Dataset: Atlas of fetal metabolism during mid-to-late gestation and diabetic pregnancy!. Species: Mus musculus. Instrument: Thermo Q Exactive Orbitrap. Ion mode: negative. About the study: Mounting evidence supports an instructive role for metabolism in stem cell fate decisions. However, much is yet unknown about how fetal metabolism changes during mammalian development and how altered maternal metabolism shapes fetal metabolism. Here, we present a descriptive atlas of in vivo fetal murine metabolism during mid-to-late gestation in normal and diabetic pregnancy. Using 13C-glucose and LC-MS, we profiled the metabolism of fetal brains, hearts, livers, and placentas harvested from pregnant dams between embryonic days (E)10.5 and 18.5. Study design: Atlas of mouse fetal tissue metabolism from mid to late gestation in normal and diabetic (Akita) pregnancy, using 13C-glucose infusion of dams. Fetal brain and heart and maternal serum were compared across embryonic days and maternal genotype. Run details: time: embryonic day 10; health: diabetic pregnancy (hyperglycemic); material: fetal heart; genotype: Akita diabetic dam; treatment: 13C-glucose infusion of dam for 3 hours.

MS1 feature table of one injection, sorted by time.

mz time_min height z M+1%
198.0067 7.38 4.4e4 - -
585.1233 7.38 4.4e4 - -
529.1270 7.38 3.7e4 - -
222.0262 7.38 3.6e4 - -
417.1873 7.38 3.3e4 - -
149.0539 7.38 3.2e4 - -
185.0445 7.38 3.1e4 - -
224.0821 7.38 2.8e4 - -
438.1482 7.38 2.7e4 - -
232.0244 7.38 2.6e4 - -
163.9987 7.43 2.3e5 - -
374.0360 7.43 1.7e5 - -
309.0871 7.43 1.0e5 - -
96.9761 7.43 9.0e4 - -
336.0971 7.43 7.3e4 - -
811.5864 7.43 6.8e4 - -
312.0863 7.43 6.5e4 - -
249.0326 7.43 5.9e4 - -
243.0268 7.43 5.0e4 - -
81.9514 7.43 4.5e4 - -
197.9746 7.43 3.9e4 - -
224.0556 7.43 2.9e4 - -
492.1198 7.43 2.8e4 - -
246.9611 7.43 2.7e4 - -
83.2324 7.43 2.6e4 - -
103.9976 7.49 1.6e5 - -
999.1085 7.49 1.4e5 - -
812.5854 7.49 7.2e4 - -
232.0819 7.49 7.0e4 - -
937.6008 7.49 6.9e4 - -
874.5945 7.49 6.8e4 - -
936.6009 7.49 6.2e4 - -
207.9889 7.49 6.2e4 - -
331.1450 7.49 5.5e4 - -
182.9967 7.49 4.8e4 - -
112.0502 7.49 4.8e4 - -
171.0189 7.49 4.0e4 - -
182.0086 7.49 3.9e4 - -
99.0437 7.49 3.2e4 - -
113.0594 7.49 2.4e4 - -
123.9967 7.54 2.2e5 - -
288.0754 7.54 2.2e5 1 20
123.9988 7.54 2.0e5 - -
190.0135 7.54 2.0e5 - -
175.0601 7.54 9.6e4 - -
215.0087 7.54 8.9e4 - -
180.0291 7.54 8.1e4 - -
167.9961 7.54 7.0e4 - -
124.0281 7.54 6.2e4 - -
73.5674 7.54 6.1e4 - -
896.0743 7.54 6.1e4 - -
351.0720 7.54 4.8e4 - -
294.0954 7.54 4.8e4 - -
202.0712 7.54 4.3e4 - -
209.0083 7.54 4.1e4 - -
202.0345 7.54 3.9e4 - -
249.0755 7.54 2.9e4 - -
124.0147 7.59 2.5e5 - -
123.9951 7.59 1.5e5 - -
146.0235 7.59 1.4e5 - -
145.0798 7.59 1.0e5 - -
596.0840 7.59 8.5e4 - -
145.0404 7.59 7.1e4 - -
106.9794 7.59 6.4e4 - -
164.9937 7.59 5.8e4 - -
123.8958 7.59 5.2e4 - -
273.0750 7.59 3.8e4 - -
220.1461 7.59 3.6e4 - -
270.0285 7.59 3.2e4 - -
249.1491 7.59 2.7e4 - -
309.1090 7.59 2.1e4 - -
124.0255 7.64 2.8e5 - -
270.0650 7.64 2.8e5 1 26
127.0500 7.64 2.7e5 - -
325.1245 7.64 1.6e5 1 28
173.0444 7.64 1.2e5 - -
73.5679 7.64 1.1e5 - -
349.0653 7.64 9.7e4 1 37
241.0113 7.64 9.5e4 - -
276.0849 7.64 8.7e4 - -
721.0991 7.64 8.1e4 - -
395.0793 7.64 8.0e4 1 35
170.0448 7.64 7.3e4 - -
311.1092 7.64 7.2e4 - -
257.1027 7.64 6.6e4 - -
167.0425 7.64 5.3e4 - -
846.1126 7.64 5.3e4 - -
188.1030 7.64 4.9e4 - -
165.0754 7.64 4.8e4 - -
365.1347 7.64 4.5e4 - -
329.1236 7.64 3.7e4 - -
73.6793 7.64 2.4e4 - -
113.0343 7.70 1.8e5 - -
912.1300 7.70 1.1e5 1 46
646.0476 7.70 9.4e4 - -
191.0552 7.70 9.1e4 - -
771.0623 7.70 8.4e4 - -
173.0346 7.70 7.9e4 - -
771.1203 7.70 6.7e4 - -
145.0429 7.70 6.0e4 - -
